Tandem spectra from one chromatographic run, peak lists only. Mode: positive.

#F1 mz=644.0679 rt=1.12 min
644.0684 [100]
226.9711 [49]
304.9221 [26]
242.9478 [20]
158.9787 [15]
106.9586 [13]
258.9245 [12]
232.9308 [11]
122.9341 [10]
236.9267 [10]
174.9529 [10]
190.9261 [7]
316.9012 [7]
362.9572 [7]
300.9178 [7]
288.9413 [6]
306.9234 [6]
274.8939 [5]
446.9183 [5]
368.9119 [4]
302.9202 [4]
352.9256 [4]
436.9013 [4]
124.9335 [4]
272.9668 [4]
452.8949 [3]
220.9448 [3]
394.9053 [3]

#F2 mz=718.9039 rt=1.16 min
242.9470 [100]
226.9711 [47]
174.9529 [18]
378.9337 [15]
310.9399 [9]
106.9604 [9]
446.9262 [8]
158.9791 [8]
258.9250 [8]
244.9465 [8]
122.9346 [6]
362.9557 [6]
243.9519 [4]
430.9495 [4]
176.9505 [3]

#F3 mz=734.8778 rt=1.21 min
242.9465 [100]
258.9222 [67]
122.9350 [32]
226.9714 [19]
378.9350 [18]
174.9532 [17]
394.9101 [15]
106.9594 [14]
260.9197 [11]
190.9276 [10]
326.9194 [10]
244.9441 [9]
446.9282 [9]
310.9417 [7]
462.9105 [6]
362.9627 [6]
274.8982 [5]
124.9331 [5]
158.9768 [4]
430.9496 [3]
396.9127 [3]

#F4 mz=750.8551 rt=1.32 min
258.9232 [100]
122.9361 [77]
242.9484 [64]
274.8980 [27]
190.9299 [26]
394.9116 [16]
106.9611 [16]
264.0590 [15]
174.9502 [14]
226.9696 [14]
260.9252 [11]
259.9254 [10]
378.9243 [10]
346.0918 [9]
462.9042 [9]
416.1214 [9]
219.0992 [8]
273.9803 [8]
446.9226 [8]
400.8754 [8]
188.9128 [7]
332.8746 [7]
410.8784 [7]
124.9319 [7]
360.0815 [6]
478.8796 [6]
280.1482 [6]
239.0033 [6]

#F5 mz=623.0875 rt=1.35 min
623.0878 [100]
540.0535 [85]
558.0671 [36]
478.0300 [33]
476.0346 [24]
456.0282 [17]
394.0075 [16]
541.0544 [13]
331.9872 [11]
414.0149 [11]
289.9700 [11]
416.0044 [10]
351.9997 [8]
287.9755 [7]
126.0031 [7]
269.9585 [6]
290.9492 [6]
311.9742 [6]
458.0235 [6]
374.0005 [5]
288.9570 [5]
479.0379 [5]
274.9462 [4]
412.0203 [4]
479.0118 [4]
245.9562 [4]
559.0739 [4]

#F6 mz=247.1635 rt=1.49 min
118.0958 [100]
116.0798 [44]
202.1390 [32]
247.1623 [24]
132.0879 [20]
159.0864 [8]
157.1115 [7]
158.1030 [7]
115.0559 [6]
110.0769 [6]
130.1066 [6]
115.1009 [5]
203.1473 [5]
153.0743 [5]
229.1406 [5]
118.0647 [5]
131.0980 [5]
98.0685 [5]
144.1127 [5]
156.0901 [4]
130.0548 [4]
159.0140 [4]
187.1082 [4]
171.0497 [4]
167.0992 [4]
190.0570 [4]
212.1383 [4]
112.0747 [4]

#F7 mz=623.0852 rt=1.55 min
623.0872 [100]
540.0532 [84]
478.0297 [32]
558.0624 [25]
476.0353 [20]
394.0052 [20]
456.0290 [17]
541.0577 [14]
414.0136 [12]
331.9806 [11]
416.0056 [11]
351.9894 [7]
458.0289 [6]
289.9677 [5]
287.9737 [5]
479.0296 [5]
559.0678 [4]
373.9944 [4]
204.9860 [4]
415.0051 [4]
477.0401 [4]
329.9891 [3]
496.0506 [3]
372.0035 [3]

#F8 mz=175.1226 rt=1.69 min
116.0821 [100]
112.0820 [39]
98.0704 [29]
127.0879 [13]
132.9683 [12]
115.0968 [12]
129.1212 [8]
173.1418 [7]
117.0815 [7]
96.0878 [6]
115.9568 [6]
135.0815 [6]
153.9748 [5]

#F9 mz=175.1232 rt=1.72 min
112.0845 [100]
116.0788 [40]
113.0879 [11]
98.0635 [9]
130.0989 [9]
116.1073 [7]
136.0560 [7]
138.9875 [6]
103.0666 [6]
117.0800 [5]
117.9400 [5]

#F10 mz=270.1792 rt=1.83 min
211.1273 [100]
210.1440 [49]
270.1808 [45]
141.0772 [39]
165.1155 [31]
98.0670 [22]
183.1331 [22]
110.0814 [13]
120.0880 [11]
126.1022 [10]
204.0710 [9]
232.1655 [8]
111.0817 [8]
152.0613 [8]
141.1208 [7]
212.1309 [7]
166.1254 [7]
183.0268 [7]
192.0441 [7]
166.9603 [6]
153.0712 [6]
157.0878 [6]
236.1215 [6]
135.0820 [6]
226.1026 [6]
127.0986 [6]
181.0724 [6]
168.0301 [6]

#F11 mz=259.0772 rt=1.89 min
202.0891 [100]
127.0424 [59]
206.0853 [23]
219.0929 [16]
218.0882 [10]
128.0489 [9]
185.0643 [8]
191.0976 [7]
203.0949 [7]
192.1034 [6]
220.0953 [6]
141.0613 [5]
179.0708 [5]
204.1031 [4]
181.0715 [4]
201.0546 [4]
155.0665 [4]
161.0613 [4]
233.0596 [4]
200.1142 [4]
208.0896 [3]
129.1107 [3]
190.0891 [3]
178.0859 [3]

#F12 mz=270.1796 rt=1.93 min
211.1278 [100]
183.1293 [44]
210.1431 [35]
120.0908 [22]
270.1762 [18]
165.1182 [16]
166.9647 [14]
189.0572 [14]
194.0867 [10]
141.0775 [10]
212.1300 [10]
253.1532 [8]
155.0928 [8]
96.0559 [7]
166.1024 [7]
195.1021 [7]
242.0627 [7]
95.0702 [7]
120.0659 [7]
164.1351 [7]
268.1203 [6]
142.0780 [6]
110.0238 [6]
157.1105 [6]
167.0598 [6]
213.1133 [6]
188.1086 [5]
186.1208 [5]

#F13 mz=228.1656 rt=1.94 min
169.1101 [100]
141.1120 [64]
141.0807 [25]
98.0666 [24]
170.1111 [16]
202.9851 [16]
212.9698 [14]
211.1394 [11]
142.1170 [10]
211.0867 [9]
183.1704 [8]
177.1501 [7]
166.9614 [7]
143.0914 [6]
189.0673 [6]
179.9217 [6]
115.0940 [5]
196.9374 [5]
165.0646 [5]
166.1230 [5]
136.0464 [5]
155.0616 [5]
184.9725 [5]
122.0722 [5]
139.0947 [5]
168.9345 [5]
170.9996 [5]
113.0780 [5]

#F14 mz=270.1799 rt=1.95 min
211.1255 [100]
210.1411 [64]
165.1162 [44]
183.1286 [33]
270.1807 [29]
141.0762 [19]
164.1298 [13]
120.0909 [12]
182.1409 [10]
225.1593 [10]
98.0695 [8]
137.1176 [8]
193.1150 [8]
202.9774 [7]
149.9604 [5]
236.1163 [5]
139.1074 [5]
176.0918 [5]
213.1330 [5]
242.1002 [5]
245.0732 [4]
119.0714 [4]
151.0020 [4]

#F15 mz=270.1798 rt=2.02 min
211.1269 [100]
210.1428 [44]
270.1821 [32]
183.1297 [31]
165.1157 [28]
141.0782 [25]
212.1339 [13]
164.1328 [10]
110.0820 [10]
120.0891 [9]
253.1535 [6]
182.1445 [6]
166.1201 [5]
236.1265 [4]
184.1325 [4]

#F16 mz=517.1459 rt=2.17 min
202.0893 [100]
401.1514 [80]
294.1370 [41]
127.0409 [29]
232.0498 [21]
231.1158 [15]
201.0805 [13]
327.1187 [13]
170.1095 [12]
402.1605 [11]
419.1640 [11]
203.0955 [10]
357.1628 [10]
390.0798 [10]
219.0977 [9]
403.1418 [8]
356.1224 [8]
328.1156 [7]
193.1085 [7]
220.1009 [7]
234.0648 [6]
128.0528 [6]
300.0839 [6]
200.0669 [6]
285.0504 [5]
329.1178 [5]
155.0889 [5]
99.0537 [5]

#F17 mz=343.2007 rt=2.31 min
343.1994 [100]
209.1094 [68]
286.1746 [43]
181.1117 [42]
215.1305 [31]
251.1345 [25]
173.1061 [13]
129.0768 [13]
127.0953 [10]
223.1389 [10]
227.1229 [9]
189.1017 [9]
240.1724 [8]
206.1152 [8]
170.0990 [8]
284.1617 [8]
140.1022 [8]
169.0780 [8]
115.0974 [7]
269.1466 [7]
288.1493 [7]
139.0601 [7]
133.0415 [6]
268.1686 [6]
284.1400 [6]
113.0822 [6]
112.0935 [6]
182.1098 [6]

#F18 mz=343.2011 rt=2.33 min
343.2029 [100]
209.1076 [60]
181.1121 [49]
286.1766 [47]
251.1332 [41]
115.0976 [23]
112.0975 [21]
268.1608 [21]
284.1452 [17]
173.1121 [13]
223.1409 [13]
140.0921 [12]
139.0583 [12]
201.1053 [12]
129.0733 [12]
210.1113 [12]
269.1431 [11]
206.1080 [9]
116.0827 [9]
283.1622 [8]
127.0972 [7]
227.1300 [7]
215.1348 [7]
280.1652 [7]
240.1705 [6]
95.0657 [5]
325.1758 [5]
151.0616 [5]

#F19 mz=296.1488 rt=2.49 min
136.0875 [100]
119.0597 [26]
155.0986 [10]
137.0934 [9]
133.0761 [6]
195.1162 [4]
130.1121 [4]
197.1180 [4]
204.0551 [4]
117.0423 [4]
273.1707 [4]
164.0882 [3]
208.1471 [3]
233.1167 [3]
205.1357 [3]
261.0193 [3]
279.1396 [3]
241.1197 [3]
112.0978 [3]

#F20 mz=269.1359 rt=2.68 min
211.1265 [100]
136.0863 [73]
119.0601 [28]
110.0797 [15]
210.1391 [10]
229.1336 [8]
183.1302 [8]
171.0938 [7]
185.0784 [7]
111.0875 [7]
160.0204 [7]
201.0231 [6]
212.1327 [6]
156.0958 [6]
139.0136 [5]
165.0939 [5]
213.0270 [5]
235.1194 [5]
176.1199 [5]
226.9900 [5]
152.1252 [5]
224.1129 [5]
250.9656 [4]
173.1103 [4]
205.0766 [4]

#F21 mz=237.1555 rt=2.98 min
110.0822 [100]
237.1552 [37]
164.1317 [25]
209.1502 [17]
165.1340 [15]
95.0673 [13]
113.0476 [8]
208.1299 [7]
162.1208 [6]
110.1081 [6]
132.1213 [6]
220.1508 [6]
174.9810 [6]
159.1090 [5]
189.1310 [5]
165.0362 [5]
177.0897 [5]
121.0479 [5]
202.9824 [5]
192.9944 [5]
235.1447 [5]
130.0950 [5]
192.1056 [5]

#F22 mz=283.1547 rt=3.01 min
136.0864 [100]
119.0597 [49]
137.0912 [18]
162.1253 [9]
252.0671 [8]
95.0673 [8]
195.1332 [8]
126.0549 [7]
162.0863 [7]
172.0500 [7]
203.9535 [7]
149.9491 [6]
269.9849 [6]
238.1378 [6]
182.9799 [6]
225.1192 [6]
216.9375 [6]
253.1485 [5]
147.0898 [5]
198.1351 [5]
186.1027 [5]
258.9817 [5]
113.9645 [5]
152.0685 [5]
210.9871 [5]
225.1581 [5]
240.1437 [5]

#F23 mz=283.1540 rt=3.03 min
136.0875 [100]
137.0913 [18]
119.0604 [11]
192.1198 [8]
118.0731 [6]
120.0694 [6]
118.1005 [6]
110.0839 [6]
134.1213 [6]
117.0696 [5]
205.0545 [5]
119.0238 [5]
278.0821 [5]
185.9477 [5]
207.1429 [5]
156.0819 [5]
171.0881 [5]
247.9009 [5]
107.0617 [4]
137.0421 [4]
110.0604 [4]
167.9384 [4]
210.9242 [4]
138.0419 [4]
204.0311 [4]
105.9493 [4]
154.9096 [4]
163.9769 [4]

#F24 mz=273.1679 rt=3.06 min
144.0780 [100]
116.0798 [39]
145.0781 [16]
142.0981 [5]
209.1437 [4]
114.1068 [4]
184.9776 [4]
229.0885 [4]
240.9720 [4]
111.0835 [4]
110.1049 [4]
171.1003 [4]
212.1303 [4]
159.0844 [3]
124.0471 [3]
253.1730 [3]
208.9715 [3]
271.1707 [3]
259.0018 [3]
144.1098 [3]
193.1338 [3]
129.0728 [3]
150.0795 [3]

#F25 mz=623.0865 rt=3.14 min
623.0863 [100]
540.0531 [93]
478.0307 [35]
558.0651 [34]
394.0050 [22]
476.0353 [22]
456.0274 [21]
414.0127 [15]
331.9827 [14]
541.0574 [12]
416.0077 [12]
351.9907 [9]
458.0257 [7]
289.9688 [7]
353.9856 [5]
269.9594 [5]
479.0323 [5]
291.9633 [5]
287.9738 [4]
352.9721 [4]
329.9864 [4]
333.9799 [4]
309.9786 [4]
290.9521 [4]
392.0108 [4]
559.0695 [4]
373.9963 [4]
126.0017 [4]

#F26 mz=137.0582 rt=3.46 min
137.0576 [100]
119.0453 [69]
110.0443 [60]
111.0470 [6]
120.0322 [6]
119.1013 [2]
119.0231 [2]

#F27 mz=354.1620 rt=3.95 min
136.0860 [100]
151.9915 [27]
233.1107 [22]
145.9815 [16]
191.0822 [15]
207.1282 [14]
163.0274 [11]
208.9984 [10]
160.0919 [10]
251.1257 [10]
178.0077 [9]
188.0840 [9]
145.0084 [9]
203.1363 [9]
134.9845 [9]
144.0090 [8]
119.0619 [8]
153.0428 [8]
116.9707 [8]
121.0404 [8]
285.9051 [8]
156.0446 [7]
251.0080 [7]
172.9529 [7]
187.1229 [7]
125.9744 [7]
125.0778 [7]
188.9904 [7]

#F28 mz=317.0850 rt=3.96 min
263.0331 [100]
165.0569 [92]
147.0463 [75]
245.0227 [72]
183.0697 [52]
190.9721 [52]
227.0152 [21]
129.0333 [20]
208.9780 [16]
149.0709 [16]
148.0479 [15]
154.9416 [10]
171.0284 [10]
172.9605 [10]
184.0744 [9]
116.0782 [9]
225.0672 [8]
105.0375 [8]
247.0240 [8]
105.0561 [7]
281.0410 [7]
154.1508 [7]
263.1400 [7]
119.0933 [6]
164.1008 [6]
277.0771 [6]
245.0988 [6]
254.1691 [6]

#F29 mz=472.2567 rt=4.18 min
472.2589 [100]
205.1006 [19]
343.2029 [19]
344.1985 [17]
209.1141 [16]
268.1621 [14]
187.0945 [12]
148.0734 [10]
269.1496 [10]
251.1325 [9]
112.1029 [8]
308.1623 [8]
240.1617 [7]
280.1662 [7]
208.1255 [6]
244.1524 [5]
297.1913 [5]
226.1418 [5]
220.0856 [5]
130.0937 [5]
223.1341 [5]
108.8455 [5]
181.1140 [5]
227.0525 [5]
412.2351 [4]
354.0627 [4]
309.1663 [4]
287.0030 [4]

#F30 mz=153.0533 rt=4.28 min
110.0442 [100]
136.0260 [54]
153.0565 [13]
108.0309 [9]
111.0507 [6]
110.0057 [4]
128.0563 [4]
136.1179 [3]
137.0123 [3]
109.9790 [3]

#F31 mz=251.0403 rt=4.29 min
153.0531 [100]
154.0380 [24]
110.0438 [19]
136.0231 [12]

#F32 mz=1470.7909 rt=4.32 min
392.9478 [100]
294.9627 [89]
196.9782 [72]
490.9316 [62]
588.9208 [50]
686.9123 [21]
784.8918 [20]
882.8909 [12]
980.8666 [8]
349.0239 [7]
394.9619 [5]
153.0537 [5]
447.0103 [5]
251.0436 [4]
492.9401 [4]
491.0349 [4]
1274.8071 [3]
590.9347 [3]
301.0769 [3]

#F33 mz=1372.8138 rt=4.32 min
294.9628 [100]
392.9476 [98]
196.9782 [52]
588.9187 [52]
490.9348 [50]
686.9049 [25]
98.9912 [14]
784.8686 [10]
980.8530 [6]
153.0563 [5]
626.8605 [5]
882.8589 [5]
214.9885 [5]
784.9225 [4]
393.9415 [4]
295.9659 [4]
530.8874 [4]
686.9800 [4]
590.9351 [4]
920.8103 [4]
214.0082 [4]
469.9886 [3]
724.8384 [3]
198.9793 [3]
285.0791 [3]
349.0222 [3]
492.9359 [3]
394.0327 [3]

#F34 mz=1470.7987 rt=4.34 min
392.9506 [100]
294.9633 [96]
196.9774 [92]
490.9352 [76]
588.9248 [74]
686.9025 [44]
784.8885 [25]
882.8697 [15]
251.0436 [12]
980.8494 [10]
349.0228 [9]
786.9008 [9]
98.9927 [7]
153.0517 [6]
1078.8650 [5]
492.9542 [5]
884.8652 [4]
394.9467 [4]
1274.8207 [4]
688.8954 [4]
1372.7784 [3]
590.8987 [3]
98.9459 [3]
528.9141 [3]

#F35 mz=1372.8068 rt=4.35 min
294.9640 [100]
392.9513 [90]
196.9779 [70]
490.9359 [66]
588.9257 [58]
686.9129 [22]
784.8987 [21]
98.9915 [11]
882.8659 [8]
492.9399 [7]
251.0524 [7]
349.0188 [6]
252.0342 [5]
294.9147 [5]
154.0534 [5]
980.8577 [3]
786.8943 [3]
1078.8486 [3]

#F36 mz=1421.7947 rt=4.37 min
196.9777 [100]
294.9627 [87]
392.9485 [69]
490.9339 [46]
588.9207 [39]
686.8934 [32]
784.8961 [28]
349.0228 [20]
447.0193 [14]
882.8680 [13]
251.0357 [13]
980.8431 [10]
153.0424 [8]
1078.8826 [8]
394.9662 [6]
296.9708 [5]
641.8340 [5]
252.0424 [5]
541.8377 [5]
239.1265 [5]
461.2192 [5]
1176.8384 [5]
1274.7523 [4]
1274.8306 [4]
214.9901 [4]
538.8544 [4]
545.3638 [4]
197.9897 [4]

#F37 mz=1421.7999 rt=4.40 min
294.9644 [100]
196.9764 [88]
490.9373 [83]
392.9478 [76]
588.9205 [51]
686.9090 [35]
784.8856 [33]
251.0409 [29]
882.8716 [16]
980.8385 [9]
688.9064 [9]
98.9913 [8]
1078.8508 [7]
1176.8282 [7]
492.9354 [6]
590.9359 [5]
447.0112 [5]
634.8782 [4]
98.9592 [4]
491.9479 [4]
724.8865 [4]
349.0244 [4]
394.9705 [4]
494.8623 [4]
786.8855 [4]
117.0114 [4]
599.9475 [3]
290.1895 [3]

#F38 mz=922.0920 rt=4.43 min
922.0887 [100]
430.8991 [36]
350.9291 [17]
368.9330 [7]
528.8691 [4]
332.9112 [4]
234.9227 [3]
136.9514 [3]
416.8842 [3]
436.8853 [3]
448.8597 [3]
354.9154 [3]
732.9055 [3]
333.1759 [3]
433.8959 [3]
431.9020 [2]
622.7453 [2]
336.9261 [2]

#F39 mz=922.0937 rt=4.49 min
922.0914 [100]
430.8982 [48]
350.9306 [20]
240.9447 [6]
368.9413 [6]
528.8739 [6]
332.9172 [5]
435.1573 [4]
790.0432 [4]
136.9507 [3]
678.0564 [3]
532.2179 [3]
294.9717 [3]
270.9542 [3]

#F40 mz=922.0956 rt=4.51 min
922.0940 [100]
430.8986 [57]
350.9265 [28]
332.9053 [13]
218.9631 [6]
433.9840 [5]
448.9145 [4]
333.2231 [4]
790.0679 [4]
434.8816 [4]
432.8820 [4]
136.9468 [4]
416.9012 [3]
234.9456 [3]
252.9382 [3]
453.9046 [3]
478.7257 [3]

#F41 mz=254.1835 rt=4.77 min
195.1291 [100]
167.1327 [47]
194.1449 [33]
125.0801 [22]
196.1339 [14]
254.1850 [12]
98.0694 [12]
166.1448 [8]
97.0830 [6]
168.1335 [6]
122.1034 [4]
212.1598 [4]
154.0821 [3]

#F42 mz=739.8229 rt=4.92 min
445.8678 [100]
365.8909 [92]
347.8791 [56]
366.9004 [14]
285.9156 [10]
644.0615 [8]
443.8654 [7]
250.0340 [6]
213.1220 [6]
416.8965 [5]
152.0758 [5]
349.8887 [5]
368.9109 [5]
131.0713 [5]
363.9024 [5]
249.8939 [4]
347.0751 [4]
589.7355 [4]
350.9395 [4]
317.2736 [4]
348.0181 [4]

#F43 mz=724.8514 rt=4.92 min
350.9240 [100]
332.9109 [32]
270.9496 [23]
430.8983 [21]
368.9382 [12]
252.9382 [7]
234.9294 [3]
284.6924 [3]

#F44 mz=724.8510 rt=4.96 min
350.9279 [100]
430.9007 [36]
332.9146 [25]
270.9570 [11]
288.9665 [9]
218.9628 [9]
252.9421 [7]
234.9240 [6]
368.9340 [6]
352.9407 [5]
448.9078 [4]
416.9045 [4]
380.2557 [3]
120.9763 [3]
373.0434 [3]
530.2658 [3]

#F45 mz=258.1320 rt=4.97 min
130.0597 [100]
176.9737 [14]
131.0643 [12]
98.9902 [9]
147.1087 [8]
177.9781 [7]
158.9803 [6]
129.0782 [6]
148.0589 [6]
129.8481 [5]
123.0689 [5]
99.0106 [5]
139.1339 [5]
169.9200 [5]
167.1300 [5]
195.1347 [5]
129.1101 [5]
238.9438 [5]
178.9867 [5]
188.9348 [5]
206.9503 [5]

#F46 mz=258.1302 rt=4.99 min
130.0608 [100]
176.9746 [35]
195.1290 [13]
172.9713 [11]
102.0650 [10]
243.1372 [10]
131.0673 [9]
255.9812 [9]
168.9903 [8]
238.9411 [8]
125.1180 [8]
158.9685 [8]
240.9531 [8]
149.1167 [8]
97.0861 [8]
167.0894 [7]
175.1019 [7]
109.1077 [7]
184.9409 [7]
158.9465 [7]
128.0800 [6]
177.1243 [6]
170.0870 [6]
213.1343 [6]
215.1358 [6]
201.9396 [6]
139.0968 [6]
136.9354 [5]

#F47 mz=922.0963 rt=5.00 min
922.0953 [100]
350.9267 [13]
430.8986 [9]
332.9110 [8]
448.8998 [5]
354.0071 [5]
120.9771 [4]
381.2281 [4]
790.0748 [4]
218.9556 [4]
228.1648 [4]
316.9444 [3]
163.0692 [3]
454.8884 [3]
352.9214 [3]

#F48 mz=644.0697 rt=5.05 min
365.8921 [100]
347.8788 [47]
445.8632 [36]
348.8810 [29]
285.9176 [29]
350.8936 [21]
268.9214 [18]
267.9036 [15]
272.9138 [14]
644.0629 [13]
332.9112 [12]
368.8996 [12]
336.9278 [9]
249.8946 [9]
288.9251 [9]
445.1102 [9]
312.1790 [7]
296.9657 [7]
451.0783 [7]
252.9428 [7]
434.2398 [7]
253.0000 [7]
365.8479 [7]
368.9522 [6]
270.9017 [6]
347.2003 [6]
255.1227 [6]
270.9278 [6]

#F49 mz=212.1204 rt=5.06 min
125.0821 [100]
153.0793 [18]
126.0838 [12]
183.1682 [12]
195.0855 [12]
202.9850 [10]
193.9448 [10]
121.0885 [9]
98.9893 [7]
154.0756 [7]
108.0864 [6]
185.1779 [6]
154.9520 [6]
166.9642 [5]

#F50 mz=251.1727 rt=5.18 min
110.0796 [100]
251.1724 [39]
178.1463 [23]
223.1715 [18]
206.1470 [13]
136.0894 [13]
166.0709 [13]
179.1599 [11]
194.1416 [10]
153.1201 [9]
123.0524 [9]
165.0776 [9]
235.1573 [7]
224.1572 [7]
139.0852 [7]
122.9604 [7]
122.0832 [6]
140.0809 [6]
124.0541 [6]
190.9743 [6]
150.0783 [5]
111.0805 [5]
152.0401 [5]
185.0714 [5]
166.1457 [5]
121.0467 [5]

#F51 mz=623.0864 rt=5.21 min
623.0859 [100]
540.0526 [91]
478.0309 [36]
558.0652 [31]
476.0338 [21]
394.0047 [21]
456.0272 [17]
414.0122 [16]
541.0568 [12]
331.9823 [12]
416.0092 [11]
351.9897 [10]
289.9669 [6]
458.0240 [6]
291.9635 [5]
269.9595 [5]
479.0278 [4]
287.9736 [4]
353.9862 [4]
373.9972 [4]
329.9852 [4]
396.0002 [4]
126.0022 [4]
559.0690 [4]
290.9554 [4]

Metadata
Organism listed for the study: Colostethus panamansis
MS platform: maXis
This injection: extract: ethyl acetate; medium: R2A broth; setting: dorsal skin
Project: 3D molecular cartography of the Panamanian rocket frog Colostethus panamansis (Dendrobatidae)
